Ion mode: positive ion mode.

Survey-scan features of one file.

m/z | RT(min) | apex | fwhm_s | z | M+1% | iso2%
395.328 | 17.10 | 6.5e1 | 5 | - | - | -
355.277 | 17.10 | 5.7e1 | 7 | - | - | -
615.492 | 17.11 | 1.6e2 | 12 | - | - | -
565.523 | 17.11 | 1.5e2 | 3 | - | - | -
452.390 | 17.11 | 1.5e2 | 50 | - | - | -
509.460 | 17.11 | 1.4e2 | 9 | - | - | -
512.400 | 17.11 | 1.2e2 | 4 | - | - | -
379.292 | 17.11 | 1.2e2 | 11 | - | - | -
515.402 | 17.11 | 1.0e2 | 4 | - | - | -
583.575 | 17.11 | 8.5e1 | 14 | - | - | -
663.621 | 17.11 | 8.3e1 | 13 | - | - | -
610.161 | 17.11 | 7.3e1 | 8 | 3 | 93 | -
745.556 | 17.11 | 6.6e1 | 4 | - | - | -
412.370 | 17.11 | 4.5e1 | 3 | - | - | -
658.491 | 17.12 | 1.5e2 | 9 | - | - | -
539.499 | 17.12 | 1.4e2 | 7 | - | - | -
623.598 | 17.12 | 1.1e2 | 8 | - | - | -
688.640 | 17.12 | 9.4e1 | 5 | - | - | -
666.660 | 17.12 | 7.5e1 | 5 | - | - | -
832.608 | 17.12 | 6.2e1 | 8 | - | - | -
542.539 | 17.12 | 4.7e1 | 15 | - | - | -
549.485 | 17.12 | 1.6e2 | 9 | - | - | -
612.495 | 17.12 | 1.6e2 | 5 | - | - | -
481.418 | 17.12 | 1.1e2 | 11 | - | - | -
462.377 | 17.12 | 9.5e1 | 12 | - | - | -
790.568 | 17.12 | 9.4e1 | 11 | - | - | -
489.397 | 17.12 | 9.3e1 | 8 | - | - | -
639.508 | 17.12 | 8.3e1 | 5 | - | - | -
758.567 | 17.12 | 6.5e1 | 6 | - | - | -
782.631 | 17.12 | 5.8e1 | 5 | - | - | -
406.311 | 17.12 | 5.4e1 | 5 | - | - | -
607.555 | 17.13 | 1.6e2 | 10 | - | - | -
547.465 | 17.13 | 1.4e2 | 14 | - | - | -
557.435 | 17.13 | 1.3e2 | 18 | - | - | -
700.535 | 17.13 | 1.3e2 | 11 | - | - | -
473.353 | 17.13 | 1.3e2 | 41 | - | - | -
463.378 | 17.13 | 1.2e2 | 35 | - | - | -
589.519 | 17.13 | 1.1e2 | 4 | - | - | -
423.338 | 17.13 | 1.0e2 | 25 | - | - | -
405.302 | 17.13 | 9.7e1 | 9 | - | - | -
394.326 | 17.13 | 9.3e1 | 28 | - | - | -
435.347 | 17.13 | 8.5e1 | 21 | - | - | -
726.608 | 17.13 | 8.3e1 | 4 | - | - | -
448.365 | 17.13 | 8.3e1 | 13 | - | - | -
402.279 | 17.13 | 6.9e1 | 10 | - | - | -
625.615 | 17.13 | 6.8e1 | 4 | - | - | -
403.287 | 17.13 | 6.8e1 | 23 | - | - | -
929.532 | 17.13 | 6.4e1 | 3 | - | - | -
367.297 | 17.13 | 6.3e1 | 7 | - | - | -
527.516 | 17.13 | 6.3e1 | 10 | - | - | -
584.592 | 17.13 | 4.6e1 | 5 | - | - | -
499.487 | 17.13 | 4.2e1 | 6 | - | - | -
537.489 | 17.14 | 1.6e2 | 23 | - | - | -
591.534 | 17.14 | 1.5e2 | 6 | - | - | -
684.563 | 17.14 | 1.5e2 | 17 | - | - | -
424.350 | 17.14 | 1.4e2 | 5 | - | - | -
493.419 | 17.14 | 1.4e2 | 20 | - | - | -
523.468 | 17.14 | 1.4e2 | 17 | - | - | -
479.407 | 17.14 | 1.3e2 | 15 | - | - | -
629.517 | 17.14 | 1.3e2 | 11 | - | - | -
519.431 | 17.14 | 1.3e2 | 14 | - | - | -
509.450 | 17.14 | 1.3e2 | 11 | - | - | -
527.412 | 17.14 | 1.3e2 | 19 | - | - | -
491.404 | 17.14 | 1.3e2 | 33 | - | - | -
490.411 | 17.14 | 1.3e2 | 17 | - | - | -
420.320 | 17.14 | 1.2e2 | 10 | - | - | -
461.362 | 17.14 | 1.2e2 | 43 | - | - | -
477.397 | 17.14 | 1.1e2 | 9 | - | - | -
481.426 | 17.14 | 1.1e2 | 10 | - | - | -
380.315 | 17.14 | 1.1e2 | 31 | - | - | -
674.623 | 17.14 | 1.1e2 | 19 | - | - | -
449.365 | 17.14 | 1.1e2 | 20 | - | - | -
437.360 | 17.14 | 1.0e2 | 10 | - | - | -
429.302 | 17.14 | 1.0e2 | 25 | - | - | -
744.550 | 17.14 | 9.4e1 | 30 | - | - | -
623.498 | 17.14 | 9.4e1 | 5 | - | - | -
597.592 | 17.14 | 7.8e1 | 3 | - | - | -
725.581 | 17.14 | 7.2e1 | 6 | - | - | -
514.509 | 17.14 | 6.3e1 | 8 | - | - | -
511.370 | 17.14 | 5.1e1 | 8 | - | - | -
355.283 | 17.14 | 5.1e1 | 6 | - | - | -
575.505 | 17.15 | 1.6e2 | 8 | - | - | -
507.432 | 17.15 | 1.6e2 | 7 | - | - | -
558.467 | 17.15 | 1.4e2 | 30 | - | - | -
372.292 | 17.15 | 1.4e2 | 4 | - | - | -
517.409 | 17.15 | 1.4e2 | 5 | - | - | -
512.491 | 17.15 | 1.4e2 | 8 | - | - | -
451.375 | 17.15 | 1.4e2 | 41 | - | - | -
466.404 | 17.15 | 1.4e2 | 5 | - | - | -
664.631 | 17.15 | 1.3e2 | 10 | - | - | -
530.433 | 17.15 | 1.3e2 | 20 | - | - | -
559.459 | 17.15 | 1.3e2 | 7 | - | - | -
465.386 | 17.15 | 1.3e2 | 9 | - | - | -
217.101 | 17.15 | 1.2e2 | 22 | - | - | -
568.446 | 17.15 | 1.1e2 | 6 | - | - | -
415.287 | 17.15 | 1.1e2 | 12 | - | - | -
746.534 | 17.15 | 1.1e2 | 26 | - | - | -
459.335 | 17.15 | 1.1e2 | 12 | - | - | -
395.322 | 17.15 | 1.0e2 | 21 | - | - | -
408.342 | 17.15 | 9.4e1 | 19 | - | - | -
436.371 | 17.15 | 9.4e1 | 12 | - | - | -
700.636 | 17.15 | 9.3e1 | 7 | - | - | -
477.391 | 17.15 | 9.3e1 | 4 | - | - | -
672.501 | 17.15 | 9.3e1 | 6 | - | - | -
597.479 | 17.15 | 9.0e1 | 5 | - | - | -
381.309 | 17.15 | 8.7e1 | 24 | - | - | -
426.382 | 17.15 | 7.3e1 | 6 | - | - | -
460.360 | 17.15 | 6.2e1 | 16 | - | - | -
413.263 | 17.15 | 6.2e1 | 7 | - | - | -
457.334 | 17.15 | 6.0e1 | 17 | - | - | -
367.302 | 17.15 | 6.0e1 | 4 | - | - | -
363.291 | 17.15 | 4.6e1 | 6 | - | - | -
441.343 | 17.16 | 1.6e2 | 6 | - | - | -
526.507 | 17.16 | 1.5e2 | 21 | - | - | -
676.622 | 17.16 | 1.4e2 | 5 | - | - | -
505.418 | 17.16 | 1.4e2 | 22 | - | - | -
553.519 | 17.16 | 1.3e2 | 30 | - | - | -
450.382 | 17.16 | 1.2e2 | 31 | - | - | -
516.419 | 17.16 | 1.2e2 | 4 | - | - | -
513.395 | 17.16 | 1.1e2 | 7 | - | - | -
447.341 | 17.16 | 1.0e2 | 10 | - | - | -
443.322 | 17.16 | 1.0e2 | 4 | - | - | -
659.488 | 17.16 | 9.5e1 | 14 | - | - | -
435.352 | 17.16 | 8.3e1 | 13 | - | - | -
569.570 | 17.16 | 6.6e1 | 5 | - | - | -
369.308 | 17.16 | 5.4e1 | 8 | - | - | -
824.652 | 17.16 | 4.5e1 | 4 | - | - | -
428.392 | 17.16 | 4.2e1 | 4 | - | - | -
424.356 | 17.17 | 1.5e2 | 5 | - | - | -
523.477 | 17.17 | 1.4e2 | 5 | - | - | -
642.554 | 17.17 | 1.3e2 | 12 | - | - | -
487.360 | 17.17 | 1.2e2 | 19 | - | - | -
476.391 | 17.17 | 1.0e2 | 4 | - | - | -
421.336 | 17.17 | 8.3e1 | 10 | - | - | -
740.609 | 17.17 | 8.3e1 | 7 | - | - | -
611.594 | 17.17 | 7.9e1 | 3 | - | - | -
471.344 | 17.17 | 7.6e1 | 4 | - | - | -
533.342 | 17.17 | 6.8e1 | 12 | - | - | -
472.377 | 17.17 | 6.4e1 | 5 | - | - | -
431.316 | 17.17 | 5.9e1 | 7 | - | - | -
761.552 | 17.17 | 4.4e1 | 4 | - | - | -
492.432 | 17.18 | 1.5e2 | 3 | - | - | -
698.583 | 17.18 | 1.4e2 | 9 | - | - | -
657.530 | 17.18 | 1.1e2 | 9 | - | - | -
631.552 | 17.18 | 9.9e1 | 8 | - | - | -
704.664 | 17.18 | 7.8e1 | 8 | - | - | -
371.268 | 17.18 | 7.2e1 | 4 | - | - | -
434.355 | 17.18 | 5.6e1 | 9 | - | - | -
762.540 | 17.18 | 4.3e1 | 5 | - | - | -
512.392 | 17.18 | 1.4e2 | 15 | - | - | -
465.396 | 17.18 | 1.2e2 | 2 | - | - | -
517.417 | 17.18 | 1.1e2 | 6 | - | - | -
498.482 | 17.18 | 1.0e2 | 30 | - | - | -
354.282 | 17.18 | 6.2e1 | 10 | - | - | -
291.245 | 17.18 | 5.2e1 | 9 | - | - | -
504.426 | 17.19 | 1.4e2 | 62 | - | - | -
584.489 | 17.19 | 1.3e2 | 3 | - | - | -
525.488 | 17.19 | 1.2e2 | 30 | - | - | -
716.658 | 17.19 | 7.2e1 | 13 | - | - | -
322.284 | 17.19 | 5.4e1 | 15 | - | - | -
612.499 | 17.20 | 1.4e2 | 6 | - | - | -
585.468 | 17.20 | 1.4e2 | 17 | - | - | -
567.542 | 17.20 | 1.2e2 | 3 | - | - | -
680.458 | 17.20 | 1.1e2 | 6 | - | - | -
680.669 | 17.20 | 6.7e1 | 8 | - | - | -
385.285 | 17.20 | 5.4e1 | 3 | - | - | -
611.169 | 17.20 | 4.2e1 | 4 | - | - | -
603.533 | 17.21 | 1.3e2 | 4 | - | - | -
658.588 | 17.21 | 1.3e2 | 4 | - | - | -
561.488 | 17.21 | 1.2e2 | 6 | - | - | -
609.584 | 17.21 | 1.2e2 | 3 | - | - | -
747.514 | 17.21 | 1.1e2 | 6 | - | - | -
649.611 | 17.21 | 9.9e1 | 7 | - | - | -
467.409 | 17.21 | 9.8e1 | 6 | - | - | -
682.585 | 17.21 | 9.7e1 | 13 | - | - | -
417.303 | 17.21 | 8.0e1 | 9 | - | - | -
681.443 | 17.21 | 7.9e1 | 5 | - | - | -
540.408 | 17.21 | 6.8e1 | 3 | - | - | -
645.478 | 17.21 | 6.3e1 | 5 | - | - | -
556.561 | 17.21 | 6.0e1 | 11 | - | - | -
406.325 | 17.21 | 5.9e1 | 4 | - | - | -
215.123 | 17.21 | 4.7e1 | 15 | - | - | -
598.504 | 17.22 | 1.4e2 | 6 | - | - | -
595.561 | 17.22 | 1.3e2 | 18 | - | - | -
475.375 | 17.22 | 1.0e2 | 3 | - | - | -
641.533 | 17.22 | 9.4e1 | 10 | - | - | -
732.479 | 17.22 | 8.9e1 | 6 | - | - | -
486.375 | 17.22 | 8.3e1 | 9 | - | - | -
555.546 | 17.22 | 6.2e1 | 11 | - | - | -
498.380 | 17.23 | 1.6e2 | 8 | - | - | -
407.319 | 17.23 | 9.9e1 | 12 | - | - | -
736.517 | 17.23 | 7.7e1 | 5 | - | - | -
675.614 | 17.23 | 7.6e1 | 4 | - | - | -
770.617 | 17.23 | 7.4e1 | 3 | - | - | -
514.411 | 17.23 | 7.4e1 | 9 | - | - | -
667.537 | 17.23 | 5.6e1 | 4 | - | - | -
530.430 | 17.23 | 1.4e2 | 35 | - | - | -
699.561 | 17.23 | 1.1e2 | 3 | - | - | -
539.508 | 17.23 | 1.1e2 | 3 | - | - | -
706.691 | 17.23 | 6.6e1 | 3 | - | - | -
